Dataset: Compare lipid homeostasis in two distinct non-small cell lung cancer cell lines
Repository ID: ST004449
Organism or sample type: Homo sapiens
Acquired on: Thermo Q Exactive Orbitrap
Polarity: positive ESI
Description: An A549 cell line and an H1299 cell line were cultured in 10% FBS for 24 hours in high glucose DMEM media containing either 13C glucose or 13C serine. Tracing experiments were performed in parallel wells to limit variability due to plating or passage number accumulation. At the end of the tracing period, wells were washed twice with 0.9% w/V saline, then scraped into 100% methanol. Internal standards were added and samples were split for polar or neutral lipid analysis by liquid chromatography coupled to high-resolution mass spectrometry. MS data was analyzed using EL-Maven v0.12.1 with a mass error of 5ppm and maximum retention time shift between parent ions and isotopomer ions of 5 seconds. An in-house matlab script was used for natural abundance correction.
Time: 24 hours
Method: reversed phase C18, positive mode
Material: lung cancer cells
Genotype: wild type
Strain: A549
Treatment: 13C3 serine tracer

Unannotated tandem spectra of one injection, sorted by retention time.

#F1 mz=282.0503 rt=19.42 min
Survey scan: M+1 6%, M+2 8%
<peaks>
282.050,100
267.999,50
266.020,24
91.057,17
73.047,16
252.004,4
266.998,4
74.046,4
92.056,4
267.025,3
103.934,2
160.883,2
91.998,2
</peaks>

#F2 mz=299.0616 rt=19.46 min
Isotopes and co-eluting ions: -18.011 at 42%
<peaks>
285.027,100
283.048,49
268.996,23
299.062,13
120.839,10
73.047,10
253.288,10
65.954,7
</peaks>

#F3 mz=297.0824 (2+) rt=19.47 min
<peaks>
299.061,100
283.030,20
281.050,11
</peaks>

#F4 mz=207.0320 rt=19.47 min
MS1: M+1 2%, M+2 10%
<peaks>
207.031,100
191.000,19
176.984,13
73.047,12
192.979,11
</peaks>

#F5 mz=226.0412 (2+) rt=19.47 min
<peaks>
228.040,100
230.019,11
</peaks>

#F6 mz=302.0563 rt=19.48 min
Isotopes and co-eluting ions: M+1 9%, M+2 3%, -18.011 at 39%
<peaks>
272.736,100
107.042,87
89.040,85
77.948,85
</peaks>

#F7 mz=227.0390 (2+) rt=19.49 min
<peaks>
229.037,100
231.017,18
227.039,7
69.070,6
199.033,4
116.525,4
178.805,4
</peaks>

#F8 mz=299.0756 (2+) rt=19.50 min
<peaks>
301.059,100
285.027,18
283.048,10
</peaks>

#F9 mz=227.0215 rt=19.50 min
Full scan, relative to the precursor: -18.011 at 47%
<peaks>
56.016,100
61.937,75
</peaks>

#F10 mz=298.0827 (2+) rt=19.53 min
<peaks>
300.061,100
284.030,19
282.051,11
</peaks>

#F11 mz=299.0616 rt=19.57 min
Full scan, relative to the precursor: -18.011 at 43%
<peaks>
285.028,100
283.048,57
73.046,16
268.996,15
227.040,12
63.025,8
111.143,8
77.987,8
75.069,7
61.043,7
</peaks>

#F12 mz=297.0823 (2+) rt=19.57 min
<peaks>
299.061,100
283.030,19
281.050,11
266.998,4
</peaks>

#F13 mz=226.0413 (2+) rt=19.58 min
<peaks>
228.040,100
230.019,11
</peaks>

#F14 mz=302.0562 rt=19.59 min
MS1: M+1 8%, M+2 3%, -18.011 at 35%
<peaks>
217.876,100
56.496,78
</peaks>

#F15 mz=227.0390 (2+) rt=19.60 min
<peaks>
229.037,100
231.016,9
227.039,7
69.070,5
135.087,4
</peaks>

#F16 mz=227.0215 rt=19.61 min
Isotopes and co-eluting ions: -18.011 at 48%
<peaks>
69.070,100
79.936,79
86.015,78
64.972,74
63.890,72
</peaks>

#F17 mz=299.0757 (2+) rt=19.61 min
<peaks>
301.059,100
285.028,19
283.048,10
</peaks>

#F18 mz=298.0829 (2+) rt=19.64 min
<peaks>
300.062,100
284.030,19
282.051,11
</peaks>

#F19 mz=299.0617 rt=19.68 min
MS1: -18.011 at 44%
<peaks>
285.027,100
283.048,58
267.017,15
268.998,12
91.057,11
73.047,11
102.851,8
</peaks>

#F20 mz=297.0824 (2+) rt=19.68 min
<peaks>
299.061,100
283.030,19
281.050,11
</peaks>

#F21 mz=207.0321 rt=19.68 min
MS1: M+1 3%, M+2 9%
<peaks>
207.031,100
192.980,13
191.000,10
196.974,8
91.057,7
87.888,7
101.124,6
81.070,6
</peaks>

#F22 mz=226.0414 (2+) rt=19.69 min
<peaks>
228.040,100
230.020,11
</peaks>

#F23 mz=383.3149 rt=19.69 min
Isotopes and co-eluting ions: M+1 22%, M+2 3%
<peaks>
71.085,100
57.070,77
81.070,74
95.085,70
85.101,58
155.143,49
293.927,15
109.101,14
174.098,14
</peaks>

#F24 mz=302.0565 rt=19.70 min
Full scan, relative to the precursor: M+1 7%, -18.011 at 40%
<peaks>
288.027,100
239.865,74
99.746,68
91.998,65
97.783,65
93.483,64
79.557,62
84.310,59
</peaks>

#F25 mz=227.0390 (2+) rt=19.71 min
<peaks>
229.037,100
231.018,10
227.039,7
150.549,5
167.975,5
103.039,5
209.439,5
77.331,4
78.439,4
</peaks>

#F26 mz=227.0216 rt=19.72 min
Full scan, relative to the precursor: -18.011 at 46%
<peaks>
69.070,100
71.085,89
57.070,87
211.023,83
83.085,73
</peaks>

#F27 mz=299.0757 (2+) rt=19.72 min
<peaks>
301.059,100
285.027,18
283.049,10
</peaks>

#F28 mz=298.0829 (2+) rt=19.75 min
<peaks>
300.061,100
284.030,18
282.051,10
</peaks>

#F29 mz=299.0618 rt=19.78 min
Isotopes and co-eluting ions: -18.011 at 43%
<peaks>
285.027,100
283.049,65
268.997,16
267.018,15
299.062,13
73.047,12
293.770,10
139.115,9
91.057,9
95.066,8
</peaks>

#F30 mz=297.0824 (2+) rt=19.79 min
<peaks>
299.061,100
283.030,20
281.050,10
</peaks>

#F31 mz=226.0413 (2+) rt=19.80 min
<peaks>
228.040,100
230.019,11
</peaks>

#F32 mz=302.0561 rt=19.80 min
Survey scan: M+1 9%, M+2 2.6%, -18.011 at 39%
<peaks>
170.902,100
126.399,98
77.333,93
88.745,91
138.156,91
127.467,90
196.378,86
78.486,83
61.345,82
67.008,76
56.170,69
</peaks>

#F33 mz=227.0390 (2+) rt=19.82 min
<peaks>
229.036,100
231.018,11
227.038,7
121.730,4
139.717,4
</peaks>

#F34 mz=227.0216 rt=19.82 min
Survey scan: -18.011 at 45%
<peaks>
109.861,100
97.065,77
76.945,72
118.131,66
58.995,58
</peaks>

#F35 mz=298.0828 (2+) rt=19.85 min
<peaks>
300.062,100
284.030,18
282.051,11
</peaks>

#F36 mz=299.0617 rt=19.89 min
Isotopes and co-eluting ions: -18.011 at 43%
<peaks>
285.027,100
283.047,57
268.996,24
73.047,20
299.061,13
227.039,12
251.177,9
130.868,9
184.838,8
101.849,7
</peaks>

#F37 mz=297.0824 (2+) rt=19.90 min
<peaks>
299.061,100
283.030,19
281.050,11
</peaks>

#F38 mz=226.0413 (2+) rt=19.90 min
<peaks>
228.040,100
230.018,13
</peaks>

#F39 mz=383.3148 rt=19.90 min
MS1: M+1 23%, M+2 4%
<peaks>
71.085,100
57.070,99
95.085,98
85.101,88
155.143,79
81.070,77
137.133,24
67.054,21
295.697,19
120.859,18
246.157,17
331.692,17
367.190,17
127.112,15
</peaks>

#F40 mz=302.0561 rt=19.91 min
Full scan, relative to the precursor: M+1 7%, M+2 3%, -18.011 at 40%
<peaks>
163.186,100
232.902,91
185.175,86
69.909,84
88.917,82
64.060,80
75.914,76
</peaks>

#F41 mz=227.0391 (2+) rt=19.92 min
<peaks>
229.037,100
231.016,18
227.038,6
69.070,5
214.879,5
99.141,5
202.017,5
91.626,5
60.364,5
151.228,4
57.301,4
57.734,4
51.184,4
65.889,4
</peaks>

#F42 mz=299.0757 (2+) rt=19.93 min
<peaks>
301.059,100
285.028,17
283.049,12
</peaks>

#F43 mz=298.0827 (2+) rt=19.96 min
<peaks>
300.061,100
284.030,19
282.051,10
</peaks>

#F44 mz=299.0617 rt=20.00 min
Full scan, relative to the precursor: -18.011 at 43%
<peaks>
285.027,100
283.049,55
268.996,16
267.017,14
73.047,12
227.039,8
99.999,7
</peaks>

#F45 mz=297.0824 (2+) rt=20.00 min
<peaks>
299.061,100
283.030,21
281.050,11
</peaks>

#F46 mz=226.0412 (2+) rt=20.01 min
<peaks>
228.040,100
230.020,13
</peaks>

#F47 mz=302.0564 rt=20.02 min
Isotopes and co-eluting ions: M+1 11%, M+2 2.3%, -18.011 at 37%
<peaks>
262.817,100
54.774,89
224.522,89
96.503,83
180.899,82
53.468,80
278.126,79
256.430,78
221.341,76
50.543,72
</peaks>

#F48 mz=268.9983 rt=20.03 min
<peaks>
104.992,100
113.002,40
237.879,37
83.086,34
56.922,31
</peaks>

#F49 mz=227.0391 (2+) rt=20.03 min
<peaks>
229.037,100
231.017,15
227.039,7
245.898,5
88.957,5
</peaks>

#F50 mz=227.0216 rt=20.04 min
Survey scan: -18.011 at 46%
<peaks>
201.265,100
211.589,91
136.674,86
55.054,85
59.115,81
69.319,77
65.711,75
54.350,71
53.919,68
51.133,64
</peaks>

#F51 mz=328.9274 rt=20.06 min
<peaks>
98.984,100
71.667,86
148.319,78
68.226,75
85.866,73
132.931,71
59.461,69
53.687,64
51.574,59
</peaks>
